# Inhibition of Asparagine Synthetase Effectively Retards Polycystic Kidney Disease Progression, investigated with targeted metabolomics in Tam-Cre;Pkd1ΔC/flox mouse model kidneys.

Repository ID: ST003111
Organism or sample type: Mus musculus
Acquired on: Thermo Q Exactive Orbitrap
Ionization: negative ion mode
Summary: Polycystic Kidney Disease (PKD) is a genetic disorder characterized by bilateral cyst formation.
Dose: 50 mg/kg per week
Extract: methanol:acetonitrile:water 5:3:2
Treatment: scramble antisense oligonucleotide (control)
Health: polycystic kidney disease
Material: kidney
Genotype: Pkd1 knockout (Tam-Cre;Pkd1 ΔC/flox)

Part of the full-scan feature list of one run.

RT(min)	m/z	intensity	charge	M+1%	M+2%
2.68	315.145	8.2e4	-	-	-
2.68	159.030	6.3e4	-	-	-
2.69	339.210	6.0e5	1	25	41
2.69	607.473	2.6e5	-	-	-
2.69	399.221	2.1e5	-	-	-
2.69	465.341	1.2e5	-	-	-
2.69	75.808	9.1e4	-	-	-
2.69	93.824	7.8e4	-	-	-
2.69	330.292	7.2e4	-	-	-
2.69	403.158	6.6e4	-	-	-
2.69	770.506	4.2e5	-	-	-
2.69	777.625	3.6e5	1	46	-
2.69	159.942	1.9e5	-	-	-
2.69	70.392	1.7e5	-	-	-
2.69	323.190	1.3e5	-	-	-
2.69	273.207	1.3e5	-	-	-
2.69	273.134	1.2e5	-	-	-
2.69	711.505	8.5e4	-	-	-
2.69	723.498	6.6e4	-	-	-
2.70	701.594	3.9e5	1	69	17
2.70	459.351	1.0e5	-	-	-
2.70	101.934	8.7e4	-	-	-
2.70	137.987	6.6e4	-	-	-
2.70	99.926	6.2e5	-	-	-
2.70	159.066	2.5e5	-	-	-
2.70	68.996	2.1e5	-	-	-
2.70	299.259	1.7e5	-	-	-
2.70	243.087	9.7e4	-	-	-
2.70	877.508	8.4e4	-	-	-
2.70	429.213	6.7e5	-	-	-
2.70	429.108	6.7e5	1	27	-
2.70	869.555	6.2e5	1	58	13
2.70	537.384	3.7e5	-	-	-
2.70	487.206	2.7e5	-	-	-
2.70	579.357	2.6e5	-	-	-
2.70	397.332	2.5e5	-	-	-
2.70	231.087	2.1e5	-	-	-
2.70	900.506	1.8e5	-	-	-
2.70	97.328	1.8e5	-	-	-
2.70	375.307	1.7e5	-	-	-
2.70	807.501	1.5e5	-	-	-
2.70	465.084	1.5e5	-	-	-
2.70	194.049	1.3e5	-	-	-
2.70	614.359	1.3e5	-	-	-
2.70	185.082	1.2e5	-	-	-
2.70	855.595	1.1e5	-	-	-
2.70	892.607	9.7e4	-	-	-
2.70	823.549	9.4e4	-	-	-
2.70	259.082	9.4e4	-	-	-
2.70	229.072	7.8e4	-	-	-
2.70	72.993	7.4e4	-	-	-
2.70	331.140	6.7e4	-	-	-
2.70	221.082	6.4e4	-	-	-
2.70	588.342	6.3e4	-	-	-
2.70	313.079	6.3e4	-	-	-
2.70	174.049	6.2e4	-	-	-
2.71	83.025	5.1e5	-	-	-
2.71	161.046	1.4e5	-	-	-
2.71	612.385	1.1e5	-	-	-
2.71	687.578	1.0e5	-	-	-
2.71	461.349	9.1e4	-	-	-
2.71	185.118	7.3e4	-	-	-
2.71	511.368	6.9e4	-	-	-
2.71	201.113	6.8e4	-	-	-
2.71	723.479	6.4e4	-	-	-
2.71	659.544	2.9e5	1	50	-
2.71	136.863	1.6e5	-	-	-
2.71	827.564	1.3e5	-	-	-
2.71	123.902	7.3e4	-	-	-
2.71	271.119	6.9e4	-	-	-
2.71	143.035	6.7e4	-	-	-
2.72	593.874	9.0e4	-	-	-
2.72	242.176	8.3e4	-	-	-
2.72	160.038	8.0e4	-	-	-
2.73	299.223	1.3e5	-	-	-
2.73	923.493	1.2e5	-	-	-
2.73	598.371	8.8e4	-	-	-
2.73	725.494	8.8e4	-	-	-
2.73	213.150	7.6e4	-	-	-
2.73	126.905	6.6e4	-	-	-
2.73	417.304	6.6e4	-	-	-
2.73	728.613	1.2e5	-	-	-
2.73	526.294	9.5e4	-	-	-
2.73	787.533	7.3e4	-	-	-
2.73	846.616	7.1e4	-	-	-
2.73	589.336	6.7e4	-	-	-
2.73	171.066	6.6e4	-	-	-
2.73	85.030	6.3e4	-	-	-
2.74	83.025	4.7e5	-	-	-
2.74	457.317	3.5e5	-	-	-
2.74	375.309	1.8e5	-	-	-
2.74	99.020	8.5e4	-	-	-
2.74	375.274	8.3e4	-	-	-
2.74	84.009	7.9e4	-	-	-
2.74	217.108	6.6e4	-	-	-
2.74	301.217	5.9e5	1	28	-
2.74	323.259	3.1e5	1	26	-
2.74	297.244	3.0e5	-	-	-
2.74	117.933	1.9e5	-	-	-
2.74	117.926	1.4e5	-	-	-
2.74	415.325	1.0e5	-	-	-
2.74	361.278	9.7e4	-	-	-
2.74	724.485	7.7e4	-	-	-
2.74	499.712	7.1e4	-	-	-
2.74	653.459	6.7e4	-	-	-
2.74	299.149	6.6e4	-	-	-
2.74	136.965	6.5e4	-	-	-
2.74	631.513	2.9e5	1	53	-
2.74	727.610	2.9e5	-	-	-
2.74	218.852	2.4e5	-	-	-
2.74	826.561	2.2e5	-	-	-
2.74	840.576	2.2e5	-	-	-
2.74	330.292	9.5e4	-	-	-
2.74	117.056	8.9e4	-	-	-
2.74	227.092	8.0e4	-	-	-
2.74	259.082	7.9e4	-	-	-
2.74	571.513	7.9e4	-	-	-
2.74	614.563	7.7e4	-	-	-
2.74	133.992	6.1e4	-	-	-
2.75	349.205	1.6e5	-	-	-
2.75	126.936	9.1e4	-	-	-
2.75	199.007	8.5e4	-	-	-
2.75	65.015	6.3e4	-	-	-
2.75	173.046	6.1e5	-	-	-
2.75	100.926	1.4e5	-	-	-
2.75	255.224	1.1e5	-	-	-
2.75	273.134	7.7e4	-	-	-
2.75	116.893	6.8e4	-	-	-
2.75	395.293	6.1e4	-	-	-
2.76	369.301	9.0e4	-	-	-
2.76	116.946	8.0e4	-	-	-
2.76	98.395	5.2e5	-	-	-
2.77	75.009	8.6e4	-	-	-
2.77	366.221	8.1e4	-	-	-
2.77	313.238	7.4e4	-	-	-
2.77	795.517	2.0e5	1	62	-
2.77	476.278	2.0e5	-	-	-
2.77	430.216	1.3e5	-	-	-
2.77	799.549	1.1e5	-	-	-
2.77	327.180	1.1e5	-	-	-
2.77	145.051	1.0e5	-	-	-
2.77	218.858	9.5e4	-	-	-
2.77	127.040	7.6e4	-	-	-
2.78	160.937	3.4e5	-	-	-
2.78	221.388	7.1e4	-	-	-
2.78	411.348	1.1e5	-	-	-
2.78	227.015	7.4e4	-	-	-
2.79	297.153	5.7e5	1	19	-
2.79	753.625	4.0e5	1	71	-
2.79	326.188	3.3e5	-	-	-
2.79	67.726	2.6e5	-	-	-
2.79	325.238	2.5e5	-	-	-
2.79	315.210	2.3e5	-	-	-
2.79	441.341	1.7e5	-	-	-
2.79	719.466	1.3e5	-	-	-
2.79	748.523	9.9e4	-	-	-
2.79	723.497	8.1e4	-	-	-
2.79	71.014	8.0e4	-	-	-
2.79	215.859	6.7e4	-	-	-
2.79	329.249	5.5e5	-	-	-
2.79	180.034	3.3e5	-	-	-
2.79	375.221	3.1e5	-	-	-
2.79	445.239	1.0e5	-	-	-
2.79	653.459	8.2e4	-	-	-
2.79	852.571	7.7e4	-	-	-
2.80	98.507	7.3e5	-	-	-
2.80	239.060	4.5e5	-	-	-
2.80	782.498	3.5e5	-	-	-
2.80	794.531	2.1e5	-	-	-
2.80	571.112	1.8e5	-	-	-
2.80	98.618	1.6e5	-	-	-
2.80	136.863	1.4e5	-	-	-
2.80	901.509	1.4e5	-	-	-
2.80	926.522	1.2e5	-	-	-
2.80	339.327	1.0e5	-	-	-
2.80	223.028	1.0e5	-	-	-
2.80	369.267	9.5e4	-	-	-
2.80	471.333	8.8e4	-	-	-
2.80	221.389	8.2e4	-	-	-
2.80	171.066	7.7e4	-	-	-
2.80	123.902	7.0e4	-	-	-
2.80	353.200	6.1e4	-	-	-
2.80	693.471	2.3e5	1	47	-
2.80	171.139	8.0e4	-	-	-
2.80	715.610	7.7e4	-	-	-
2.80	93.824	7.4e4	-	-	-
2.80	589.337	6.3e4	-	-	-
2.81	313.079	1.2e5	-	-	-
2.81	152.002	1.1e5	-	-	-
2.81	217.072	9.2e4	-	-	-
2.81	551.362	8.6e4	-	-	-
2.81	237.099	8.6e4	-	-	-
2.81	500.720	7.3e4	-	-	-
2.81	740.524	7.3e4	-	-	-
2.82	719.487	5.9e5	1	53	18
2.82	299.149	6.4e4	-	-	-
2.82	194.906	3.2e5	-	-	-
2.82	614.358	1.2e5	-	-	-
2.82	65.015	1.1e5	-	-	-
2.82	375.306	1.1e5	-	-	-
